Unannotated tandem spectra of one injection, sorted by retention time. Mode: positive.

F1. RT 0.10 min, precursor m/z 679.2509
strong (>30%): 337.103 365.135
medium (5-30%): 338.108 366.139
weak (<5%): 367.145 622.033

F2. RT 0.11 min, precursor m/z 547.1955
strong (>30%): 337.105
medium (5-30%): 233.078 338.108
weak (<5%): 234.082 339.111

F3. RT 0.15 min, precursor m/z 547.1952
strong (>30%): 337.104
medium (5-30%): 233.078 338.108

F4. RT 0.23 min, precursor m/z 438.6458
strong (>30%): 138.056 183.049 187.044 204.085 245.050 263.061 305.070
medium (5-30%): 97.029 144.065 161.030 168.066 174.042 185.029 186.076 192.055 203.040 215.040 246.051 256.079 257.054 264.065 383.101

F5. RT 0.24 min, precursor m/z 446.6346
strong (>30%): 158.997 170.997 177.007 189.008 191.040 200.044 207.018 219.018 255.071 264.071 279.038
medium (5-30%): 138.054 183.049 237.028 249.029 261.029 263.061 265.022 273.071 281.070 354.100 365.102

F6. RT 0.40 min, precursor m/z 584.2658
strong (>30%): 338.170 339.155
medium (5-30%): 164.106 194.117 196.134 201.086 225.087 230.139 260.161 261.145 340.159 350.170 351.156 368.181 369.167 386.192 387.176 388.179 405.187 548.246 549.231 567.240

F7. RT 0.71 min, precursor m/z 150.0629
strong (>30%): 105.035
medium (5-30%): 77.039 95.050 106.037
weak (<5%): 95.086

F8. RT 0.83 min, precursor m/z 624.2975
strong (>30%): 622.028
medium (5-30%): 540.005
weak (<5%): 378.202 393.969 477.989 558.015

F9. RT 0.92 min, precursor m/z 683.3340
strong (>30%): 277.192 305.185 307.202 335.194 337.107 365.136 366.141 437.237 449.242 467.250
medium (5-30%): 194.117 196.132 230.137 289.187 317.185 338.107 353.208 354.169 367.141 392.191 438.244 468.254

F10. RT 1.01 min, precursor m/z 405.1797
strong (>30%): 199.064 217.074 245.069
medium (5-30%): 181.051 218.079 227.057 235.086 243.082 263.079 341.168
weak (<5%): 105.034 140.049 155.042 155.071 163.078 187.110 200.064 237.081 246.071

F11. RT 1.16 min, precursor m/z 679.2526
strong (>30%): 337.102 365.135
medium (5-30%): 338.105 366.136
weak (<5%): 337.047 339.119 367.142

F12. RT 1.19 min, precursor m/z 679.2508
strong (>30%): 337.103 365.135
medium (5-30%): 338.110 366.138
weak (<5%): 367.142

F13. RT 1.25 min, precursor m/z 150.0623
strong (>30%): 105.035
medium (5-30%): 77.040 95.050 106.037
weak (<5%): 96.052 126.043

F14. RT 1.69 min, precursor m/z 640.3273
strong (>30%): 277.190 394.232 424.243
medium (5-30%): 164.107 194.117 196.133 199.181 212.129 227.174 230.137 278.192 279.202 281.148 305.185 307.200 325.211 335.197 392.190 395.235 406.232 425.246 460.264

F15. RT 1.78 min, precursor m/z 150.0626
strong (>30%): 95.049 105.036
medium (5-30%): 77.040 106.040
weak (<5%): 96.054

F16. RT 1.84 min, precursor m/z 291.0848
strong (>30%): 123.043 130.086 139.038 147.044
medium (5-30%): 84.082 119.050 133.060 140.044 148.047 153.053 161.058 163.038 165.053 179.069 189.038 197.014 207.063 215.023 261.023
weak (<5%): 84.962 131.089 143.049

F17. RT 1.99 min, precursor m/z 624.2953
strong (>30%): 622.027
medium (5-30%): 540.004
weak (<5%): 235.143 263.138 378.201 475.992 477.987 558.015

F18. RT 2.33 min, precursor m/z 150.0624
strong (>30%): 95.049 105.035
medium (5-30%): 77.040 106.038
weak (<5%): 123.080

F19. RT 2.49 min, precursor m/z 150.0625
strong (>30%): 105.035
medium (5-30%): 77.039 95.049 106.042 107.048

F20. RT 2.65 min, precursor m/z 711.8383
strong (>30%): 302.132 588.792 589.294 603.795 604.298
medium (5-30%): 129.101 180.101 182.116 227.102 279.132 307.126 319.125 337.136 436.170 466.178 500.235 589.793 604.799 612.804 613.306 621.807 622.312

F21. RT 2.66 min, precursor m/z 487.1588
strong (>30%): 209.078 243.076 301.072
medium (5-30%): 144.101 151.086 179.082 212.137 215.082 240.135 241.140 302.074 303.190
weak (<5%): 155.119 210.081 233.073 261.061 279.121 303.066 311.154 328.160 356.163 484.269

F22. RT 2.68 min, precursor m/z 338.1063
strong (>30%): 116.070 128.105 338.107
medium (5-30%): 86.061 86.098 105.035 197.010 215.026

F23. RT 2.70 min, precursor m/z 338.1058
strong (>30%): 128.106 338.104
medium (5-30%): 86.060 116.071 151.069

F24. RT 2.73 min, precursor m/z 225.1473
strong (>30%): 207.147
medium (5-30%): 95.060 96.069 105.034 109.076 110.083 123.083 136.100 179.152 208.149 223.144
weak (<5%): 97.074 121.103 135.081 149.061 149.096 181.046 207.100 215.020

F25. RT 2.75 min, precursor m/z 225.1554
strong (>30%): 96.068 179.153 207.147
medium (5-30%): 95.060 109.076 208.153 225.158
weak (<5%): 95.085 97.072 105.035 110.081 123.088 165.139 180.157 215.020

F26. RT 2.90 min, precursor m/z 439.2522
strong (>30%): 152.069 237.157 265.152
medium (5-30%): 153.073 154.085 233.077 266.155 439.251
weak (<5%): 130.087 139.035 153.051 181.049 181.096 194.117 229.151 238.163 255.132 267.166 293.148 295.166 368.214 437.232

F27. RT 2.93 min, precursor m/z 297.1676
strong (>30%): 297.167
medium (5-30%): 135.045 137.105 149.059 181.049 187.075 197.013 215.021 233.160 261.158 262.159 279.168 295.152
weak (<5%): 123.112 145.064 145.098 147.043 151.076 165.104 179.118 203.068 251.172

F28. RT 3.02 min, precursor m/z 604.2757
strong (>30%): 357.178
medium (5-30%): 120.080 198.090 210.111 230.116 264.121 279.168 358.181 369.178 387.189 405.200 423.210 567.252
weak (<5%): 207.087 228.101 246.110 311.173 359.187 388.192 406.202 424.213 585.262

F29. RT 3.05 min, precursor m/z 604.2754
strong (>30%): 357.179
medium (5-30%): 120.080 198.090 210.111 230.116 264.121 279.168 358.182 369.178 387.189 388.192 405.200 406.203 423.211 567.252
weak (<5%): 207.087 228.100 246.110 311.173 359.188 424.213 585.262

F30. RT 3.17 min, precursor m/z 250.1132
strong (>30%): 128.061 129.069 131.084 141.068 142.076 144.055 145.063 157.064 158.071 159.079 161.060 170.070 187.074 203.070 204.076
medium (5-30%): 115.056 116.063 155.057 171.079 173.058 175.075 189.052

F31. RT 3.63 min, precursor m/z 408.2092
strong (>30%): 152.070
medium (5-30%): 128.106 153.073 225.142 237.157 265.151 408.205
weak (<5%): 148.075 149.059 154.084 166.083 181.046 181.093 209.160 215.139 229.141 266.157 389.197 391.206 406.222

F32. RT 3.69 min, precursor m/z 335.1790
strong (>30%): 105.033 197.010 215.020 230.068 285.062
medium (5-30%): 106.036 145.016 149.058 160.989 163.026 179.000 181.036 207.052 225.062 249.041 267.051 286.065
weak (<5%): 95.049 150.061 216.024 231.071 268.055

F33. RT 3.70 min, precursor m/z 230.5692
strong (>30%): 105.033 149.058 197.010 215.020
medium (5-30%): 77.039 95.049 106.037 150.062 160.989 163.026 179.000 216.024
weak (<5%): 119.000 145.016 181.036 198.014

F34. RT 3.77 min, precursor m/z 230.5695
strong (>30%): 105.033 149.058 215.019
medium (5-30%): 95.048 106.037 150.061 179.001 197.010
weak (<5%): 77.040 119.002 160.989 163.027 216.021

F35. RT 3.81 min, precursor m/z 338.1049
strong (>30%): 91.056 95.050 105.031 109.062 110.072 149.100 151.038 151.070 181.047 215.022 335.182 336.184 338.106
medium (5-30%): 107.084 139.075 147.080 163.071 182.090 197.011 318.207 319.157 321.215

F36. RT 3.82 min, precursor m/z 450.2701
strong (>30%): 89.059 102.068 133.084 233.074 275.078
medium (5-30%): 73.030 124.081 131.086 149.060 167.068 169.132 177.110 215.022 237.107 239.096 239.124 247.140 251.173 257.067 433.213 435.266 447.280

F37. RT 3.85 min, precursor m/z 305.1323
strong (>30%): 305.131
medium (5-30%): 95.048 105.033 105.069 107.049 107.084 109.101 123.081 125.097 132.078 137.054 147.077 149.067 149.094 159.112 176.063 197.011 209.066 215.019
weak (<5%): 151.076 168.992 173.134

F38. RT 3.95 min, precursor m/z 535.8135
strong (>30%): 89.060 133.085 177.110 533.286
medium (5-30%): 124.076 144.075 147.115 151.035 166.088 177.087 188.101 221.135 249.148 277.092 283.111 293.121 295.147 309.163 337.099 347.165 513.268 534.283

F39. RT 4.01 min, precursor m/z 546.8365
strong (>30%): 337.101
medium (5-30%): 181.049 233.075 338.104
weak (<5%): 89.061 133.085 335.179 365.131

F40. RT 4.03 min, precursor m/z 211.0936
strong (>30%): 105.033 149.058
medium (5-30%): 77.040 95.048 106.037 150.060

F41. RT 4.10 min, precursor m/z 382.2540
strong (>30%): 290.208 382.255
medium (5-30%): 99.043 105.032 105.072 107.085 123.041 123.079 125.057 135.079 135.116 149.059 151.081 165.088 167.067 183.100 193.119 291.213 308.217 363.169 379.201 380.205

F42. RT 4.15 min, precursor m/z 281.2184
strong (>30%): 263.209 281.220
medium (5-30%): 107.047 152.129 235.215 264.212
weak (<5%): 81.070 105.033 107.084 123.078 135.113 151.120 160.987 165.073 165.137 166.145 179.153 215.020 236.219 263.160 265.219

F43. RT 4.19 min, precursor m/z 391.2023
strong (>30%): 389.247 391.204
medium (5-30%): 109.067 111.042 125.096 185.080 189.104 227.124 245.134 333.162 373.189 389.156 389.193
weak (<5%): 101.060 137.056 149.022 171.100 228.125 230.137 235.087 246.137 251.122

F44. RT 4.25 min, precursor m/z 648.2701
strong (>30%): 337.101
medium (5-30%): 149.059 335.178 338.104 394.173 648.271
weak (<5%): 156.075 227.111 309.082 327.097 333.161 336.178 337.160 620.266

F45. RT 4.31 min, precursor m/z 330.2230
strong (>30%): 149.058
medium (5-30%): 105.033 209.115
weak (<5%): 125.058 127.111 150.061 163.110 181.120 191.105 210.119 277.174 295.187

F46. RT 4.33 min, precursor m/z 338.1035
strong (>30%): 335.180 336.181
medium (5-30%): 91.055 95.088 107.087 123.076 131.086 135.080 149.093 155.105 165.090 197.011 338.101
weak (<5%): 105.068 151.072 159.042 175.109 183.096 215.018

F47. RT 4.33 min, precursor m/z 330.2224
strong (>30%): 149.058 209.115
medium (5-30%): 105.032 125.058 127.111 150.061 191.104
weak (<5%): 95.086 135.115 149.096 155.103 163.108 181.119 197.114 210.119 277.178 295.184

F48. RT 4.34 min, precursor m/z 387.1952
strong (>30%): 128.106
medium (5-30%): 86.097 129.108 241.189
weak (<5%): 83.084 99.046 111.081 123.079 125.094 135.044 143.068 149.060 149.096 151.109 153.089 167.070 167.104 183.101 195.185 210.088 220.071 242.192

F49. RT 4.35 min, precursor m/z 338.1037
strong (>30%): 167.069 335.178 336.182 338.103
medium (5-30%): 91.055 95.084 105.070 123.079 127.115 133.099 135.081 137.060 139.078 145.102 149.061 149.095 151.073 151.114 197.126

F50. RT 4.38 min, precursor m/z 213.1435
strong (>30%): 105.034 149.058
medium (5-30%): 77.040 95.048 106.034 135.116 150.061
weak (<5%): 91.054 93.070 96.051 107.085 133.100 137.096

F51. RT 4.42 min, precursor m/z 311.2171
strong (>30%): 105.033 149.057
medium (5-30%): 91.054 95.049 95.084 121.099 123.078 125.058 125.095 163.111
weak (<5%): 97.065 99.079 105.070 107.083 119.085 131.083 133.104 137.095 149.094 151.108 159.117 165.088

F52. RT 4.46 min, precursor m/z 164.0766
strong (>30%): 95.049 105.034
medium (5-30%): 77.039
weak (<5%): 106.042

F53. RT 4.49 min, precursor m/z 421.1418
strong (>30%): 421.142
medium (5-30%): 419.236
weak (<5%): 93.068 107.085 109.101 121.098 123.079 137.094 139.111 147.116 149.060 149.131 159.115 162.975 173.113 180.988 198.996 229.066 229.137 269.173 333.089 335.179

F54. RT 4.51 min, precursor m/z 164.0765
strong (>30%): 105.034
medium (5-30%): 77.039 95.049 106.038
weak (<5%): 96.051

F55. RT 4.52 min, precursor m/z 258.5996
strong (>30%): 105.033 163.073 215.020
medium (5-30%): 106.036 160.988 164.077 178.999 197.009
weak (<5%): 77.040 95.048 216.025 229.035 233.031

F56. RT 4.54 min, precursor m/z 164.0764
strong (>30%): 95.049 105.034
medium (5-30%): 77.039 106.038

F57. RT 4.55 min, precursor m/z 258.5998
strong (>30%): 105.033 163.073 215.020
medium (5-30%): 106.036 160.990 164.077 178.999 197.009
weak (<5%): 77.039 95.049 151.026 209.068 211.023 216.023 229.034 233.031

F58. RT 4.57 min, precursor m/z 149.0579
strong (>30%): 77.039 95.048 105.034
medium (5-30%): 149.058
weak (<5%): 106.041

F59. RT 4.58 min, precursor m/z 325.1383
strong (>30%): 197.009 215.019
medium (5-30%): 91.053 105.032 107.048 123.079 125.094 131.083 137.094 146.033 147.077 149.057 153.053 160.989 163.110 178.060 178.998 191.069 193.117 205.120 216.024 313.088

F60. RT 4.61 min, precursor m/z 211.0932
strong (>30%): 105.032 149.057
medium (5-30%): 77.039 95.049 106.036 107.085 150.062
weak (<5%): 78.044 91.053 117.068 133.099 152.061

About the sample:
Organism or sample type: Homo sapiens
Instrument: maXis
Preparation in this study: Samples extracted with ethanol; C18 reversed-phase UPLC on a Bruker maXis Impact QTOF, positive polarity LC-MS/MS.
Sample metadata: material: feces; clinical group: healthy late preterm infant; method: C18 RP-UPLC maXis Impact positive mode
